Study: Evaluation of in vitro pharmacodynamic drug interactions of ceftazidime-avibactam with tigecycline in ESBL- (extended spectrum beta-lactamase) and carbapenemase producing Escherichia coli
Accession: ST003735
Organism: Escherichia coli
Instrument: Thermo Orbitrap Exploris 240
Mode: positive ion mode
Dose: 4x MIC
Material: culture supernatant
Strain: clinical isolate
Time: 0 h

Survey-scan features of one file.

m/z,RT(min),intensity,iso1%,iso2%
635.3422,6.10,7.9e6,34,4
591.3162,6.10,6.6e6,30,4
378.2020,6.10,3.6e6,25,-
532.2793,6.10,2.3e6,31,-
138.0547,6.10,1.8e6,14,-
138.0484,6.10,1.7e6,-,-
265.1544,6.10,1.7e6,17,-
657.3242,6.10,1.6e6,34,-
667.3771,6.10,1.2e6,43,-
531.2950,6.10,1.2e6,24,-
508.2792,6.10,8.7e5,-,-
224.1392,6.10,7.0e5,-,-
284.1715,6.10,6.9e5,-,-
134.0310,6.10,6.8e5,-,-
330.2020,6.11,4.5e6,21,-
500.3075,6.11,2.0e6,22,-
251.1137,6.11,1.3e6,-,-
400.1861,6.11,1.3e6,-,-
151.0552,6.11,1.3e6,-,-
613.2980,6.11,1.3e6,29,-
663.3703,6.11,1.2e6,26,-
519.2552,6.11,1.1e6,-,-
320.1966,6.11,1.0e6,-,-
316.1976,6.11,1.0e6,-,-
87.0261,6.11,1.0e6,-,-
615.3700,6.11,9.9e5,-,-
481.2053,6.11,8.5e5,-,-
109.0631,6.11,6.5e5,-,-
511.2190,6.11,6.1e5,-,-
308.1578,6.13,6.0e6,11,-
102.0548,6.13,4.0e6,-,-
470.2968,6.13,3.3e6,18,-
211.1440,6.13,3.1e6,20,-
593.3259,6.13,2.8e6,30,-
287.1732,6.13,2.8e6,-,-
491.2500,6.13,2.6e6,32,-
183.1490,6.13,1.8e6,-,-
505.2764,6.13,1.5e6,27,-
245.1494,6.13,1.3e6,-,-
511.3233,6.13,1.0e6,-,-
71.5445,6.13,6.9e5,-,-
218.1207,6.13,6.3e5,-,-
153.0572,6.14,7.6e5,-,-
400.2188,6.18,2.6e6,32,-
645.3809,6.18,2.1e6,31,-
527.2819,6.18,1.9e6,33,-
352.1865,6.18,1.3e6,18,-
556.3335,6.18,1.2e6,-,-
150.0629,6.18,9.7e5,-,-
204.1362,6.18,6.7e5,-,-
203.1451,6.18,6.5e5,-,-
443.2497,6.19,5.0e6,25,-
575.3475,6.19,1.3e6,-,-
313.1214,6.19,1.2e6,-,-
302.2072,6.19,7.9e5,-,-
308.1239,6.19,5.9e5,-,-
419.1447,6.21,4.7e6,20,-
74.0599,6.21,1.0e6,-,-
203.1437,6.21,8.2e5,-,-
375.1550,6.21,7.9e5,-,-
465.2318,6.21,7.7e5,-,-
157.1334,6.22,2.6e6,12,-
457.2654,6.22,2.0e6,23,-
60.0554,6.22,1.4e6,-,-
185.1283,6.22,1.1e6,-,-
588.3595,6.22,1.1e6,32,-
457.2767,6.22,6.6e5,-,-
229.1181,6.22,5.9e5,-,-
200.1029,6.24,2.5e6,-,-
60.0556,6.24,1.8e6,-,-
733.4329,6.24,1.0e6,35,-
348.2027,6.25,7.1e6,18,-
599.3756,6.25,1.1e6,34,-
683.3711,6.25,1.0e6,34,-
369.2494,6.25,9.5e5,-,-
555.2442,6.27,1.2e6,-,-
508.2873,6.27,8.6e5,34,-
452.1903,6.27,6.0e5,30,-
60.0555,6.28,3.0e6,-,-
473.2825,6.28,8.4e5,-,-
471.2207,6.28,8.0e5,27,-
199.1076,6.28,7.1e5,-,-
674.3863,6.28,6.2e5,-,-
115.0864,6.30,7.7e6,-,-
209.1283,6.30,2.2e6,-,-
456.2084,6.30,9.2e5,-,-
449.2391,6.32,6.7e6,23,4
414.2344,6.32,5.0e6,17,-
585.3598,6.32,3.2e6,35,-
419.2609,6.32,1.9e6,20,-
74.0599,6.32,1.5e6,-,-
429.2704,6.32,1.3e6,24,-
215.1334,6.32,9.0e5,-,-
487.1947,6.32,8.7e5,28,-
436.2163,6.32,8.2e5,-,-
431.2496,6.32,8.0e5,30,-
227.1519,6.32,6.5e5,-,-
399.2237,6.32,6.0e5,-,-
145.1082,6.33,4.7e6,-,-
359.1446,6.33,3.6e6,-,-
582.3239,6.33,2.8e6,33,13
441.2340,6.33,2.8e6,19,-
172.0967,6.33,2.7e6,10,-
462.2343,6.33,1.1e6,-,-
120.0806,6.35,5.2e6,-,-
226.1297,6.35,3.8e6,9,-
130.0497,6.35,2.7e6,-,-
102.0548,6.35,9.9e5,-,-
191.1178,6.35,8.8e5,-,-
215.1469,6.35,7.4e5,-,-
238.1201,6.35,7.0e5,-,-
320.1713,6.36,4.8e6,18,-
491.2496,6.36,4.2e6,26,4
243.1337,6.36,3.8e6,15,-
90.0548,6.36,2.5e6,-,-
157.0969,6.36,1.1e6,-,-
225.1233,6.36,1.0e6,-,-
361.2098,6.36,8.1e5,-,-
472.2759,6.36,7.9e5,-,-
645.4168,6.36,6.9e5,-,-
398.1684,6.38,6.6e6,18,9
719.4173,6.38,6.2e6,34,7
382.1945,6.38,5.9e6,20,-
574.3439,6.38,3.8e6,-,-
741.3993,6.38,1.9e6,35,-
638.3385,6.38,1.3e6,30,-
444.2447,6.38,1.1e6,22,-
212.0375,6.38,1.0e6,-,-
233.1394,6.38,8.1e5,-,-
415.2658,6.38,7.9e5,27,-
757.3729,6.38,7.7e5,-,-
592.3542,6.38,7.5e5,38,-
146.0922,6.39,4.9e6,-,-
187.1439,6.41,5.1e6,10,-
281.1492,6.41,4.2e6,13,-
74.0599,6.41,2.4e6,-,-
380.1925,6.41,2.3e6,21,-
238.1071,6.41,2.1e6,-,-
234.1464,6.41,1.8e6,-,-
126.0772,6.41,1.7e6,-,-
271.1052,6.41,1.3e6,-,-
288.1914,6.41,1.0e6,-,-
327.1182,6.41,9.9e5,-,-
74.0586,6.41,7.3e5,-,-
255.1312,6.42,3.0e6,14,-
315.2216,6.42,1.0e6,-,-
397.2552,6.42,1.0e6,-,-
233.1432,6.44,1.9e6,-,-
366.2021,6.44,1.4e6,17,-
530.3176,6.44,7.8e5,-,-
233.1592,6.44,7.1e5,-,-
97.0759,6.44,7.0e5,-,-
499.2757,6.45,2.3e6,28,-
591.2866,6.45,7.7e5,-,-
430.1407,6.45,7.6e5,-,-
414.1663,6.45,6.1e5,-,-
374.1743,6.45,6.0e5,-,-
233.1553,6.47,1.9e6,-,-
195.0875,6.47,1.5e6,-,-
556.3334,6.47,8.2e5,-,-
360.1479,6.47,6.7e5,-,-
381.1532,6.47,6.0e5,-,-
320.1965,6.48,7.4e6,17,-
346.1969,6.48,1.5e6,-,-
456.2447,6.48,1.2e6,26,-
415.2548,6.48,9.8e5,25,-
488.2531,6.48,7.8e5,-,-
373.2805,6.48,6.5e5,-,-
387.2598,6.50,9.7e5,18,-
419.2496,6.50,9.2e5,21,-
521.2710,6.52,2.0e6,25,-
313.1213,6.52,1.0e6,21,-
391.1166,6.53,7.8e5,-,-
598.3182,6.53,7.3e5,-,-
314.2184,6.55,7.1e6,-,-
376.1860,6.55,2.3e6,21,-
148.0966,6.55,1.5e6,-,-
416.1788,6.55,1.1e6,-,-
199.1075,6.55,1.1e6,-,-
241.1544,6.55,1.1e6,-,-
432.1526,6.55,9.1e5,-,-
478.2058,6.55,6.1e5,36,-
331.1972,6.56,3.4e6,19,-
369.1530,6.56,8.1e5,-,-
412.1824,6.58,2.0e6,22,-
455.2495,6.58,1.1e6,22,-
353.1794,6.58,8.8e5,-,-
175.1075,6.58,7.8e5,-,-
448.2762,6.59,2.1e6,18,-
245.1606,6.59,1.7e6,-,-
529.2612,6.59,1.1e6,-,-
214.1548,6.59,7.2e5,-,-
529.2973,6.61,2.9e6,27,-
120.0903,6.61,1.7e6,-,-
83.0490,6.61,1.5e6,-,-
405.1562,6.61,7.8e5,-,-
316.1863,6.62,7.3e6,17,-
286.1758,6.62,7.1e6,12,-
318.2019,6.62,5.1e6,15,-
326.1683,6.62,3.1e6,18,-
421.2655,6.62,2.5e6,27,-
342.1423,6.62,2.1e6,14,-
518.3178,6.62,1.5e6,25,-
118.1035,6.62,1.3e6,-,-
308.1577,6.62,1.2e6,-,-
403.2549,6.62,1.1e6,-,-
338.1683,6.62,1.1e6,-,-
435.2810,6.62,9.7e5,-,-
516.3021,6.62,8.8e5,-,-
324.1317,6.62,7.6e5,-,-
500.3072,6.62,7.4e5,-,-
82.0650,6.62,6.9e5,-,-
551.2796,6.62,6.3e5,-,-
619.3652,6.62,6.2e5,-,-
413.2501,6.62,6.0e5,-,-
359.1446,6.64,3.4e6,21,-
119.0830,6.64,1.5e6,-,-
476.2235,6.64,1.4e6,23,-
518.2338,6.64,1.1e6,-,-
661.3755,6.64,9.5e5,-,-
354.1424,6.64,8.8e5,-,-
118.0914,6.64,6.6e5,-,-
401.1551,6.67,3.1e6,13,-
156.0765,6.67,1.5e6,-,-
313.1326,6.67,1.1e6,-,-
380.1788,6.67,1.0e6,-,-
245.1493,6.67,9.9e5,-,-
673.3754,6.67,7.3e5,-,-
84.0806,6.67,6.2e5,-,-
123.1028,6.69,4.9e6,-,-
76.0940,6.69,3.0e6,-,-
429.2704,6.69,1.9e6,-,-
181.0969,6.69,1.1e6,-,-
475.2214,6.69,1.0e6,-,-
73.0777,6.69,7.7e5,-,-
316.1973,6.69,7.0e5,-,-
474.2077,6.69,6.2e5,-,-
300.2026,6.70,4.6e6,-,-
553.3336,6.70,2.7e6,29,-
383.2397,6.70,1.3e6,29,-
118.1041,6.70,9.1e5,-,-
600.3339,6.70,9.1e5,35,-
344.1448,6.72,5.7e6,16,-
178.0860,6.72,1.6e6,-,-
312.1662,6.72,9.4e5,-,-
683.3711,6.72,8.9e5,-,-
459.2080,6.73,2.7e6,-,-
305.1127,6.73,1.4e6,-,-
483.1690,6.73,7.5e5,-,-
366.1267,6.73,7.5e5,-,-
198.1234,6.75,5.0e6,-,-
484.2869,6.75,3.9e6,20,-
513.2659,6.75,9.1e5,-,-
131.0813,6.76,6.9e5,-,-
344.1810,6.76,6.5e5,-,-
260.1601,6.79,4.9e6,13,-
116.0649,6.79,2.6e6,-,-
116.0367,6.79,1.5e6,-,-
401.1548,6.79,1.3e6,-,-
375.2235,6.79,1.1e6,-,-
350.1701,6.79,9.4e5,-,-
292.1652,6.81,5.4e6,21,-
461.2600,6.81,5.1e6,19,-
275.2074,6.81,4.9e6,12,-
519.2530,6.81,4.3e6,20,-
200.1140,6.81,3.8e6,-,-
330.2019,6.81,3.4e6,-,-
514.1710,6.81,2.6e6,28,-
399.1082,6.81,2.2e6,-,-
516.2180,6.81,2.0e6,18,-
376.1895,6.81,1.9e6,16,-
535.2268,6.81,1.8e6,23,-
171.1126,6.81,1.7e6,-,-
282.1420,6.81,1.6e6,-,-
296.1577,6.81,1.2e6,-,-
223.1076,6.81,1.1e6,-,-
508.2486,6.81,9.8e5,-,-
255.1314,6.81,6.7e5,-,-
298.1159,6.81,6.6e5,-,-
274.1758,6.83,6.7e6,17,-
116.0666,6.83,5.2e6,-,-
228.1452,6.83,4.7e6,12,-
116.0873,6.83,4.7e6,-,-
199.1438,6.83,1.0e6,-,-
211.1054,6.83,6.7e5,-,-
568.3083,6.83,6.2e5,-,-
286.2122,6.84,4.5e6,15,-
412.1896,6.84,1.2e6,-,-
555.3124,6.84,1.2e6,-,-
633.3803,6.84,1.1e6,-,-
417.2340,6.84,1.1e6,-,-
570.3236,6.84,7.9e5,-,-
353.1814,6.84,7.2e5,-,-
339.1659,6.84,7.1e5,-,-
651.3697,6.84,6.9e5,-,-
171.1490,6.84,6.7e5,-,-
74.0784,6.86,1.2e6,-,-
182.0810,6.86,1.0e6,-,-
68.0493,6.86,9.6e5,-,-
187.1075,6.87,3.1e6,-,-
365.1790,6.87,3.0e6,-,-
185.1646,6.87,1.7e6,-,-
228.4161,6.87,1.3e6,-,-
381.1529,6.87,1.2e6,-,-
148.0602,6.87,1.1e6,-,-
561.2912,6.87,8.1e5,-,-
640.3540,6.89,6.8e6,38,-
741.3991,6.89,5.9e6,28,-
398.1682,6.89,5.3e6,16,-
213.1595,6.89,4.8e6,10,-
702.4018,6.89,4.8e6,33,-
572.3279,6.89,3.6e6,36,-
475.2755,6.89,3.2e6,23,-
783.4120,6.89,1.3e6,-,-
361.2092,6.89,1.2e6,-,-
228.4180,6.89,1.2e6,-,-
746.4270,6.89,1.1e6,28,-
247.1284,6.89,8.9e5,-,-
645.4162,6.89,8.2e5,-,-
717.4015,6.90,6.5e6,41,-
318.1443,6.90,5.9e6,18,-
117.0673,6.90,5.3e6,-,-
143.1177,6.90,3.5e6,-,-
517.2973,6.90,1.2e6,-,-
677.3488,6.90,1.2e6,-,-
528.1867,6.90,9.9e5,-,-
71.0620,6.90,8.8e5,-,-
638.3398,6.90,6.8e5,-,-
121.0871,6.92,7.5e6,-,-
458.1916,6.92,3.5e6,19,-
700.3859,6.92,1.9e6,-,-
739.3835,6.92,1.7e6,34,-
592.3541,6.92,1.2e6,-,-
312.1662,6.92,1.1e6,-,-
142.0860,6.92,7.3e5,-,-
521.2710,6.92,6.5e5,-,-
396.1527,6.93,1.6e6,-,-
570.3118,6.93,1.0e6,-,-
515.2813,6.93,7.8e5,-,-
380.1787,6.95,5.7e6,-,-
715.3856,6.95,5.1e6,40,-
346.1969,6.95,3.9e6,16,-
744.4121,6.95,1.7e6,31,-
271.1286,6.95,1.5e6,-,-
636.3260,6.95,1.4e6,28,-
737.3682,6.95,1.1e6,-,-
399.2345,6.95,9.6e5,-,-
503.2705,6.95,8.7e5,-,-
571.3158,6.95,7.9e5,-,-
359.1936,6.95,7.2e5,-,-
279.1371,6.96,7.8e6,14,6
272.1602,6.96,7.0e6,11,-
71.0686,6.96,6.3e6,-,-
409.2054,6.96,1.6e6,-,-
159.0955,6.96,1.2e6,-,-
387.2234,6.98,8.5e6,21,-
116.0525,6.98,1.1e6,-,-
366.1766,6.99,1.8e6,23,-
240.1340,6.99,1.7e6,-,-
275.1235,6.99,1.5e6,-,-
442.1969,6.99,1.4e6,-,-
451.2182,6.99,1.1e6,-,-
70.0663,6.99,7.5e5,-,-
384.1549,6.99,6.5e5,-,-
116.1039,6.99,6.3e5,-,-
507.2442,7.01,1.7e6,-,-
513.2372,7.01,8.6e5,-,-
237.0867,7.03,5.5e6,13,-
495.2445,7.03,2.0e6,32,-
400.2186,7.03,1.7e6,18,105
599.3388,7.03,1.4e6,32,-
491.2528,7.03,1.0e6,25,-
90.0548,7.04,2.6e6,-,-
195.0874,7.04,1.8e6,14,-
431.2495,7.04,8.3e5,-,-
177.1020,7.04,5.9e5,-,-
281.1604,7.06,2.6e6,14,-
378.1690,7.07,3.8e6,22,-
246.1446,7.07,1.2e6,-,-
509.2599,7.07,1.1e6,31,-
267.1336,7.09,1.3e6,-,-
217.1181,7.09,9.6e5,-,-
443.2606,7.09,8.3e5,-,-
446.1892,7.09,6.1e5,-,-
382.1969,7.10,4.4e6,17,-
477.2367,7.10,9.0e5,-,-
459.2555,7.10,8.1e5,-,-
566.2923,7.10,7.7e5,-,-
339.1659,7.10,7.7e5,-,-
310.1757,7.10,6.5e5,-,-
496.2872,7.12,1.9e6,25,-
302.1819,7.12,9.8e5,-,-
104.0527,7.13,2.5e6,-,-
173.0918,7.13,1.1e6,-,-
470.2604,7.13,9.1e5,-,-
399.2346,7.15,7.4e6,14,-
272.1966,7.15,6.0e6,15,-
358.1604,7.15,2.1e6,22,-
371.2285,7.15,1.6e6,15,-
489.2549,7.15,1.1e6,-,-
